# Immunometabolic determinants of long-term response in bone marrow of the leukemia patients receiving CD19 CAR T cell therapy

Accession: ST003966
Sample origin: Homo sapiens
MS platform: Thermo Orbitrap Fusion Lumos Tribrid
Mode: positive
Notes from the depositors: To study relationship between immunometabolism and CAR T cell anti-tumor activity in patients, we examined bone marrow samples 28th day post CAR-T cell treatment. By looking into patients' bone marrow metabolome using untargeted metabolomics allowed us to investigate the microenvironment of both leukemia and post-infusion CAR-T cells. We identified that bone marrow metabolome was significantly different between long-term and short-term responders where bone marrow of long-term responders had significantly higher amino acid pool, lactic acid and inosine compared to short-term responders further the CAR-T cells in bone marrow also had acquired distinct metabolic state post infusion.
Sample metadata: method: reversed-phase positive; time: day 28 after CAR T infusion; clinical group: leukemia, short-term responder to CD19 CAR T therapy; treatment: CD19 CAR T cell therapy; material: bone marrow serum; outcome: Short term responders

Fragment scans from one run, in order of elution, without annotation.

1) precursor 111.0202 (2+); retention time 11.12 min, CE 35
42.0337 | 416
43.0177 | 27
58.9324 | 54
75.9351 | 175
79.4975 | 36
85.9433 | 22
88.5030 | 939
91.0055 | 53
93.9457 | 45
97.5082 | 392
100.0109 | 999
109.0162 | 25
115.9639 | 21
116.9617 | 968
117.9695 | 22
134.9723 | 479
157.9883 | 307
178.2900 | 54

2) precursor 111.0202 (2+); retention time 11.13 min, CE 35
42.0337 | 469
58.9324 | 64
75.9352 | 207
79.4975 | 38
85.9433 | 32
88.5030 | 909
89.0046 | 44
91.0055 | 41
93.9457 | 39
97.5082 | 410
100.0109 | 999
100.5126 | 62
109.0162 | 21
116.9617 | 959
134.9723 | 460
157.9883 | 260

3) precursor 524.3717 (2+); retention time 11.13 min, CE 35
86.0963 | 96
104.1068 | 688
124.9996 | 31
184.0732 | 969
341.3046 | 26
506.3593 | 121
524.3701 | 999

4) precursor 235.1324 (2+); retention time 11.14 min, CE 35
58.0648 | 27
86.0961 | 999
113.0593 | 25
119.0853 | 20
194.1170 | 50
235.1323 | 25

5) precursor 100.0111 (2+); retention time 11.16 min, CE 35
41.0385 | 43
42.0337 | 65
43.0177 | 329
44.0130 | 38
44.0211 | 23
44.0493 | 207
53.0385 | 37
55.0540 | 999
56.0493 | 43
57.0445 | 42
57.0571 | 60
58.0285 | 42
58.0649 | 94
70.0648 | 102
72.0442 | 35
72.0805 | 498
77.0416 | 50
79.0206 | 22
83.0852 | 85
133.9629 | 24
178.2907 | 32

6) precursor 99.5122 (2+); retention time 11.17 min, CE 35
42.0337 | 215
43.0177 | 468
44.0129 | 24
44.0493 | 79
55.0540 | 392
56.0492 | 35
57.0571 | 30
58.0286 | 25
58.0648 | 42
59.0601 | 999
60.0441 | 492
70.0648 | 39
72.0805 | 205
83.0852 | 35
101.0595 | 25
101.0706 | 72
101.1069 | 27
178.2865 | 118

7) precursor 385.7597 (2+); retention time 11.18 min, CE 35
81.0696 | 341
83.0852 | 296
93.0695 | 189
95.0852 | 615
97.0644 | 263
97.1009 | 306
107.0851 | 200
109.1008 | 357
121.1008 | 385
123.0800 | 175
123.1166 | 151
135.1164 | 237
175.9874 | 213
178.2881 | 252
186.0082 | 188
190.0030 | 282
247.2414 | 240
265.2522 | 530
270.1022 | 321
288.1130 | 189
339.2885 | 418
340.1797 | 812
344.1389 | 492
345.1399 | 245
358.1910 | 316
413.2188 | 199
414.2172 | 999
415.2188 | 246

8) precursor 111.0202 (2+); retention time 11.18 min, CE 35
42.0337 | 434
43.0177 | 29
58.9324 | 52
75.9352 | 191
79.4975 | 31
85.9434 | 29
88.5030 | 845
91.0055 | 37
93.9457 | 53
97.5082 | 335
100.0110 | 923
102.9461 | 22
116.9617 | 999
117.9695 | 26
134.9723 | 517
152.9829 | 23
157.9883 | 311

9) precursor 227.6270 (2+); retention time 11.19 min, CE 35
59.9402 | 140
60.9378 | 20
99.9589 | 45
100.9667 | 999
101.9642 | 137
101.9701 | 23
116.9616 | 197
116.9716 | 33
117.9593 | 24
117.9695 | 114
117.9794 | 66
118.9671 | 250
118.9773 | 110
119.9748 | 524
123.0801 | 21
128.9626 | 22
129.9705 | 20
134.9721 | 27
141.9831 | 95
141.9933 | 64
142.9909 | 101
143.9587 | 20
144.9565 | 542
145.9540 | 200
162.9670 | 277
163.9646 | 185
185.9831 | 88
186.9807 | 56

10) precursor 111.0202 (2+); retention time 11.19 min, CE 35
42.0336 | 410
58.9324 | 50
75.9350 | 177
79.4974 | 39
85.9432 | 32
88.5028 | 896
89.0045 | 34
91.0054 | 43
93.9455 | 40
97.5081 | 322
98.0098 | 21
100.0108 | 906
100.5124 | 55
102.9458 | 23
109.0161 | 26
116.9615 | 999
117.9648 | 23
117.9694 | 27
134.9720 | 505
157.9879 | 315
178.2904 | 29

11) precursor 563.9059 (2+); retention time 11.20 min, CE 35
83.0854 | 129
95.0853 | 167
97.0646 | 124
97.1010 | 95
109.1009 | 156
121.1009 | 136
135.1166 | 120
149.1324 | 75
177.1638 | 69
209.1173 | 85
237.1118 | 83
245.0318 | 82
247.2419 | 222
259.0474 | 67
265.2523 | 468
339.2502 | 999
339.2889 | 455
340.1805 | 313
340.2537 | 206
357.2994 | 135
358.1910 | 177
385.2595 | 337
385.7598 | 294
386.2586 | 141
413.2195 | 441
414.2178 | 937
415.2189 | 177
505.1396 | 70

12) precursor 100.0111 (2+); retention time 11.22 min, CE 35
41.0385 | 28
42.0337 | 221
43.0177 | 227
44.0128 | 24
44.0210 | 36
44.0493 | 212
50.7253 | 22
53.0384 | 27
55.0540 | 999
56.0492 | 85
57.0446 | 32
57.0571 | 74
58.0286 | 44
58.0523 | 24
58.0649 | 114
61.0101 | 22
70.0648 | 54
72.0805 | 494
77.0415 | 34
79.0207 | 30
82.0648 | 42
83.0852 | 79
85.0884 | 20
93.0365 | 23
178.2822 | 65
178.2921 | 151

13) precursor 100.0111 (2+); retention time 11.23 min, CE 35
42.0337 | 252
43.0177 | 480
44.0129 | 24
44.0493 | 90
55.0540 | 420
56.0492 | 27
57.0571 | 27
58.0285 | 22
58.0649 | 43
59.0602 | 999
60.0442 | 379
70.0649 | 42
72.0805 | 199
83.0852 | 35
178.2859 | 65

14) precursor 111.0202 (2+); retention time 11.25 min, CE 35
42.0337 | 427
43.0177 | 24
58.9324 | 59
75.9352 | 171
79.4975 | 34
85.9433 | 28
88.5030 | 879
91.0055 | 36
93.9457 | 49
97.5082 | 356
100.0110 | 927
102.9460 | 21
115.9639 | 27
116.9617 | 999
117.9696 | 32
134.9723 | 516
152.9828 | 21
157.9883 | 309

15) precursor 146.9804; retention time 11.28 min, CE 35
64.9270 | 999
91.0539 | 67
105.9535 | 112
119.0852 | 50
123.9640 | 198
146.9800 | 36

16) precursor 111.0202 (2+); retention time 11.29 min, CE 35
42.0337 | 346
58.9324 | 40
75.9352 | 180
79.4976 | 24
85.9434 | 27
88.5030 | 999
89.0047 | 44
91.0056 | 23
93.9457 | 36
97.5083 | 257
100.0110 | 537
100.5126 | 29
102.9461 | 26
116.9617 | 850
134.9723 | 207
157.9884 | 112

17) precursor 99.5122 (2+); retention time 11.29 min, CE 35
41.0384 | 38
42.0337 | 77
43.0177 | 255
44.0129 | 32
44.0212 | 40
44.0493 | 190
53.0384 | 34
55.0540 | 999
56.0492 | 73
57.0570 | 59
57.0697 | 23
58.0285 | 38
58.0649 | 88
70.0648 | 93
71.0726 | 21
72.0805 | 473
75.0257 | 25
77.0415 | 25
82.0648 | 38
83.0852 | 91
85.0883 | 38
173.6043 | 21
178.2872 | 229

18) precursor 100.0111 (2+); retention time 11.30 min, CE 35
42.0337 | 262
43.0177 | 463
44.0129 | 30
44.0493 | 90
55.0540 | 482
56.0492 | 25
57.0571 | 35
58.0649 | 46
59.0601 | 999
60.0442 | 294
70.0648 | 40
72.0805 | 200
77.0415 | 22
83.0852 | 33
178.2911 | 23

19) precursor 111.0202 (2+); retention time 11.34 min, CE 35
42.0337 | 418
43.0176 | 41
58.9324 | 56
75.9351 | 180
79.4974 | 42
85.9432 | 29
88.5029 | 922
91.0054 | 40
93.9457 | 45
97.5082 | 365
100.0109 | 957
102.9460 | 24
109.0162 | 38
115.9639 | 23
116.9617 | 999
117.9695 | 29
134.9722 | 516
157.9883 | 311
178.2828 | 26
178.2928 | 41

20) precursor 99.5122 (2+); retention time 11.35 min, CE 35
41.0260 | 22
41.0385 | 37
42.0337 | 194
43.0177 | 202
44.0129 | 25
44.0211 | 29
44.0493 | 251
53.0384 | 34
55.0540 | 999
56.0492 | 98
57.0445 | 54
57.0571 | 80
58.0285 | 52
58.0523 | 96
58.0649 | 147
61.0101 | 20
70.0648 | 114
71.0727 | 24
72.0441 | 28
72.0678 | 126
72.0805 | 550
77.0413 | 24
82.0648 | 59
83.0851 | 119
85.0886 | 36
115.8024 | 20
178.2875 | 171

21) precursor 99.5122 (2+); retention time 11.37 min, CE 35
42.0337 | 207
43.0177 | 394
44.0129 | 22
44.0493 | 76
55.0540 | 348
58.0648 | 29
59.0601 | 999
60.0441 | 263
70.0648 | 38
72.0805 | 167
83.0852 | 35
101.0706 | 60
178.2900 | 87

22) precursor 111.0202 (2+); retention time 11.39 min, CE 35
42.0337 | 428
43.0177 | 44
58.9324 | 63
70.0649 | 67
75.9351 | 195
79.4975 | 35
85.9433 | 34
88.5029 | 853
91.0055 | 43
93.9457 | 52
97.0092 | 20
97.5082 | 376
100.0109 | 968
102.9459 | 20
109.0162 | 23
115.9638 | 25
116.9617 | 999
117.9694 | 33
134.9722 | 487
157.9883 | 304

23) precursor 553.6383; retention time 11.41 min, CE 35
116.0130 | 36
299.3504 | 55
300.3534 | 74
318.3449 | 40
382.1991 | 38
413.0735 | 50
487.4040 | 43
539.4788 | 39
553.6375 | 999

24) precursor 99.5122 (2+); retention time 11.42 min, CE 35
41.0385 | 31
42.0336 | 187
43.0176 | 214
44.0129 | 21
44.0211 | 30
44.0493 | 250
53.0384 | 41
55.0540 | 999
56.0492 | 157
57.0446 | 39
57.0571 | 78
57.0697 | 39
58.0285 | 35
58.0523 | 91
58.0648 | 161
59.0602 | 35
70.0648 | 98
72.0442 | 31
72.0679 | 71
72.0805 | 528
77.0414 | 27
82.0647 | 110
83.0852 | 115
85.0882 | 27
178.2918 | 27

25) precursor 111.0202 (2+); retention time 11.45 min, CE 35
42.0337 | 411
43.0177 | 48
58.9324 | 50
75.9351 | 179
79.4975 | 39
85.9433 | 29
88.5030 | 894
91.0055 | 27
93.9457 | 53
97.5082 | 428
100.0109 | 999
109.0162 | 27
115.9638 | 20
116.9617 | 969
117.9695 | 27
134.9723 | 499
157.9883 | 327
178.2846 | 57
178.2946 | 23

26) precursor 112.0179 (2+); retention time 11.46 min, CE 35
42.0337 | 267
58.9324 | 40
75.9351 | 115
79.4975 | 32
85.9433 | 25
88.5029 | 999
89.0046 | 38
93.9457 | 26
97.5082 | 201
100.0109 | 500
100.5126 | 30
116.9616 | 628
134.9722 | 146
157.9882 | 74

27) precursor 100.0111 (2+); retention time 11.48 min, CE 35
41.0384 | 43
42.0337 | 89
43.0177 | 285
44.0130 | 23
44.0210 | 33
44.0493 | 226
53.0384 | 25
55.0540 | 999
56.0492 | 86
57.0445 | 24
57.0571 | 58
57.0697 | 36
58.0285 | 39
58.0648 | 117
70.0648 | 96
71.0728 | 24
72.0441 | 30
72.0805 | 445
77.0414 | 37
82.0648 | 95
83.0852 | 102
85.0884 | 34
178.2892 | 48

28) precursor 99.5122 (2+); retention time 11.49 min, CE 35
42.0337 | 266
43.0177 | 394
44.0129 | 32
44.0493 | 80
55.0540 | 348
56.0492 | 34
57.0571 | 41
58.0523 | 23
58.0648 | 38
59.0601 | 999
60.0441 | 240
70.0648 | 40
72.0805 | 173
83.0851 | 35
101.0705 | 45

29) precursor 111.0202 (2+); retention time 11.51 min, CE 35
42.0337 | 407
43.0177 | 61
58.9324 | 47
75.9352 | 164
79.4976 | 42
85.9433 | 25
88.5029 | 896
91.0055 | 43
93.9457 | 48
97.5082 | 385
100.0109 | 999
102.9460 | 28
109.0162 | 32
115.9639 | 24
116.9617 | 891
117.9695 | 31
134.9723 | 463
157.9883 | 266

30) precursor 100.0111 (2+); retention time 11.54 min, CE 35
41.0384 | 46
42.0337 | 123
43.0177 | 308
44.0129 | 22
44.0210 | 29
44.0493 | 261
53.0384 | 32
55.0540 | 999
56.0492 | 149
57.0445 | 47
57.0571 | 81
57.0697 | 25
58.0284 | 59
58.0523 | 59
58.0649 | 137
59.0602 | 22
70.0648 | 99
71.0727 | 36
72.0440 | 22
72.0679 | 86
72.0805 | 453
82.0648 | 81
83.0852 | 94
85.0884 | 27
178.2897 | 84

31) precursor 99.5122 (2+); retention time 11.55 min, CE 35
42.0337 | 215
43.0177 | 357
44.0129 | 39
44.0493 | 77
55.0540 | 333
56.0492 | 22
57.0570 | 28
58.0285 | 24
58.0523 | 48
58.0649 | 41
59.0601 | 999
60.0441 | 306
70.0648 | 29
72.0680 | 21
72.0805 | 148
83.0852 | 30
101.0706 | 56
101.1069 | 25
178.2854 | 83

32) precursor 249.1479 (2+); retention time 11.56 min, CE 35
81.0697 | 223
95.0852 | 327
107.0853 | 236
109.0644 | 179
109.1008 | 277
111.0439 | 158
119.0852 | 211
121.1007 | 283
123.0801 | 219
124.0865 | 240
125.0901 | 212
135.0798 | 151
137.0958 | 149
149.0957 | 140
149.5684 | 200
149.5769 | 145
149.5858 | 204
149.5948 | 388
149.6046 | 670
149.6148 | 999
149.6248 | 657
149.6344 | 360
149.6435 | 182
149.6524 | 137
177.0902 | 144
178.2880 | 244
249.1477 | 467
367.0830 | 140

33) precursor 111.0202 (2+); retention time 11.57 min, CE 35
42.0337 | 392
43.0177 | 59
58.9324 | 52
75.9351 | 173
79.4974 | 26
85.9433 | 31
88.5030 | 874
91.0054 | 47
93.9457 | 54
97.5082 | 391
100.0109 | 999
100.5127 | 25
102.9459 | 20
109.0162 | 24
116.9617 | 902
117.9695 | 25
134.9723 | 475
157.9883 | 278

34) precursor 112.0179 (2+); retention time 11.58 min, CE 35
42.0337 | 293
58.9324 | 36
75.9351 | 137
88.5029 | 999
89.0046 | 47
93.9456 | 24
97.5081 | 231
100.0108 | 508
100.5126 | 30
116.9616 | 674
134.9721 | 163
157.9880 | 65

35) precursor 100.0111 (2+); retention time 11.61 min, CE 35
41.0385 | 24
42.0337 | 189
43.0177 | 323
44.0130 | 38
44.0211 | 28
44.0493 | 256
50.7251 | 30
53.0384 | 41
55.0540 | 999
56.0493 | 190
57.0445 | 75
57.0571 | 78
57.0698 | 24
58.0285 | 62
58.0523 | 72
58.0649 | 156
59.0601 | 21
70.0648 | 109
70.0668 | 26
72.0441 | 25
72.0680 | 71
72.0805 | 468
82.0648 | 140
82.8079 | 21
83.0853 | 100
85.0884 | 35
178.2869 | 164

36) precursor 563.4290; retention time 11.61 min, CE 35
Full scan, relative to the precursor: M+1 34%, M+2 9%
247.1666 | 47
283.1879 | 24
339.2502 | 999
563.4272 | 287

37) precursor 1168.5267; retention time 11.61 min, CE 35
211.0866 | 34
227.1179 | 53
269.1281 | 23
271.1074 | 34
271.1434 | 26
286.1309 | 183
297.1233 | 357
298.1265 | 100
299.1389 | 621
300.1432 | 43
583.2543 | 448
584.2036 | 28
584.2599 | 999
585.2661 | 33
797.7020 | 20
843.6533 | 22

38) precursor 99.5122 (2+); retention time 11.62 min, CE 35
42.0337 | 273
43.0177 | 414
44.0129 | 49
44.0493 | 89
55.0540 | 375
56.0493 | 39
57.0571 | 34
58.0285 | 23
58.0649 | 38
59.0602 | 999
60.0442 | 300
70.0649 | 40
72.0805 | 173
83.0853 | 26
101.0705 | 37
149.5971 | 32
149.6069 | 60
149.6174 | 70
149.6273 | 40

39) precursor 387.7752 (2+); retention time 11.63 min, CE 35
74.0961 | 283
81.0696 | 423
83.0852 | 382
89.0596 | 274
95.0852 | 708
97.0645 | 737
99.0437 | 308
99.0801 | 253
101.0594 | 267
107.0854 | 264
109.0643 | 391
109.1008 | 399
111.0801 | 355
113.0593 | 564
115.0749 | 523
121.1007 | 586
123.0801 | 752
125.0957 | 286
127.0750 | 285
137.0957 | 431
153.0907 | 240
169.0853 | 606
178.2859 | 999
325.2006 | 402
359.1464 | 355
371.2058 | 283
434.2427 | 432
490.2711 | 308

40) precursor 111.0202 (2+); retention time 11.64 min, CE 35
42.0337 | 267
43.0177 | 48
58.9324 | 26
75.9351 | 109
79.4974 | 28
85.9432 | 30
88.5029 | 999
93.9456 | 25
97.5082 | 261
100.0109 | 547
116.9616 | 646
134.9721 | 152
157.9881 | 68
178.2930 | 25

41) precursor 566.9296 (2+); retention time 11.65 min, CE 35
83.0852 | 92
85.1009 | 110
95.0852 | 322
97.1008 | 148
109.1008 | 193
123.1164 | 100
242.0192 | 97
267.2678 | 240
341.3045 | 999
342.1959 | 166
342.3077 | 160
360.2066 | 252
378.2166 | 96
387.2750 | 450
387.7751 | 697
388.2745 | 300
408.2887 | 117
415.2346 | 97
416.2332 | 274
433.2454 | 199
434.2437 | 531
435.2442 | 129
490.2705 | 143
502.3067 | 105
507.2816 | 102
508.2807 | 185
756.5294 | 112
774.5424 | 157

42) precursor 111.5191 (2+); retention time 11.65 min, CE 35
42.0337 | 327
43.0177 | 33
58.9324 | 34
70.0648 | 22
75.9351 | 134
79.4975 | 48
88.5029 | 999
89.0046 | 36
93.9456 | 30
97.0092 | 21
97.5082 | 254
100.0109 | 590
100.5126 | 38
111.5188 | 111
116.9616 | 737
134.9721 | 172
149.5985 | 26
149.6081 | 44
149.6185 | 48
149.6285 | 29
157.9880 | 94

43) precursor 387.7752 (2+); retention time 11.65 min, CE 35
71.0853 | 365
74.0962 | 296
77.0730 | 234
95.0853 | 291
97.0644 | 554
98.6095 | 252
99.0437 | 331
99.7297 | 267
109.0644 | 359
109.1010 | 433
111.0803 | 316
113.0596 | 346
118.5233 | 271
123.0799 | 557
127.0756 | 305
169.0856 | 764
178.2905 | 999
321.4458 | 283
376.6213 | 252
434.2408 | 455
435.2491 | 299
548.5596 | 239
684.2239 | 263
694.0754 | 283

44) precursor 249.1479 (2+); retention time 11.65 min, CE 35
67.0540 | 520
81.0696 | 788
83.0854 | 145
95.0852 | 999
97.1010 | 130
105.0696 | 152
107.0853 | 184
109.1008 | 623
110.8908 | 114
111.0435 | 114
119.0850 | 176
121.1010 | 216
123.0803 | 113
123.1166 | 185
133.1007 | 199
136.7604 | 107
140.3968 | 138
161.1317 | 120
167.9821 | 120
178.2865 | 307
189.1273 | 135
190.9982 | 262
208.1112 | 112
226.0431 | 454
249.1478 | 410
272.1264 | 112
296.1546 | 118
364.8775 | 115

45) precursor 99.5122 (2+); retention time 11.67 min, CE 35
41.0386 | 22
42.0336 | 103
43.0177 | 233
44.0130 | 36
44.0211 | 33
44.0493 | 213
50.7264 | 23
53.0384 | 35
55.0177 | 22
55.0540 | 999
56.0492 | 80
57.0445 | 29
57.0571 | 84
57.0696 | 37
58.0285 | 64
58.0524 | 28
58.0649 | 127
69.0333 | 22
70.0649 | 97
71.0726 | 29
72.0442 | 37
72.0805 | 528
82.0649 | 56
83.0852 | 135
85.0883 | 57
143.4673 | 21
178.2815 | 68
178.2913 | 230

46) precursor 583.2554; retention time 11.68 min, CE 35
66.9216 | 117
70.9724 | 141
70.9901 | 131
143.8830 | 128
214.8469 | 129
297.1232 | 999
299.1399 | 310
322.0674 | 132
402.1721 | 144
583.2534 | 213

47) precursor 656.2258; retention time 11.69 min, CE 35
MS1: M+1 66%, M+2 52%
69.0697 | 423
89.0595 | 999
95.0851 | 485
97.8725 | 425
101.0596 | 406
109.1011 | 397
133.0854 | 637
153.8904 | 390
189.8924 | 397
201.7914 | 497
218.1765 | 420
229.8855 | 367
271.8341 | 417
344.8812 | 492
371.1004 | 602

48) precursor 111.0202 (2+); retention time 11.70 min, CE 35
42.0337 | 378
43.0177 | 70
55.0541 | 30
58.9324 | 47
75.9352 | 151
85.9433 | 25
88.5030 | 947
91.0054 | 38
93.9458 | 37
97.0094 | 20
97.5082 | 404
100.0110 | 999
100.5127 | 21
102.9460 | 22
109.0162 | 25
116.9617 | 834
117.9696 | 22
134.9723 | 392
157.9883 | 251

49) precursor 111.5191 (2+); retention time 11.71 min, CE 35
42.0337 | 269
43.0177 | 37
58.9324 | 39
75.9351 | 146
79.4975 | 28
85.9432 | 21
88.5029 | 999
89.0046 | 38
93.9457 | 32
97.5081 | 244
100.0109 | 499
100.5125 | 26
111.5188 | 94
116.9616 | 688
134.9721 | 145
157.9880 | 60
178.2907 | 34

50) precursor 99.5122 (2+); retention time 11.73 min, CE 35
41.0384 | 26
42.0337 | 191
43.0177 | 271
44.0211 | 27
44.0493 | 218
53.0384 | 27
55.0540 | 999
56.0492 | 85
57.0446 | 40
57.0571 | 55
57.0696 | 23
58.0285 | 34
58.0523 | 152
58.0649 | 99
59.0602 | 29
70.0649 | 95
71.0727 | 25
72.0679 | 114
72.0805 | 464
73.4646 | 21
82.0648 | 106
83.0853 | 86
178.2870 | 36

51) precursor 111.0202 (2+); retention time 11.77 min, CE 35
42.0337 | 362
43.0177 | 77
55.0541 | 32
58.9324 | 40
75.9351 | 155
79.4975 | 39
85.9433 | 29
88.5030 | 930
91.0056 | 38
93.9457 | 45
97.5083 | 412
100.0109 | 999
100.5127 | 21
102.9461 | 23
116.9617 | 764
117.9696 | 23
134.9723 | 406
157.9883 | 227
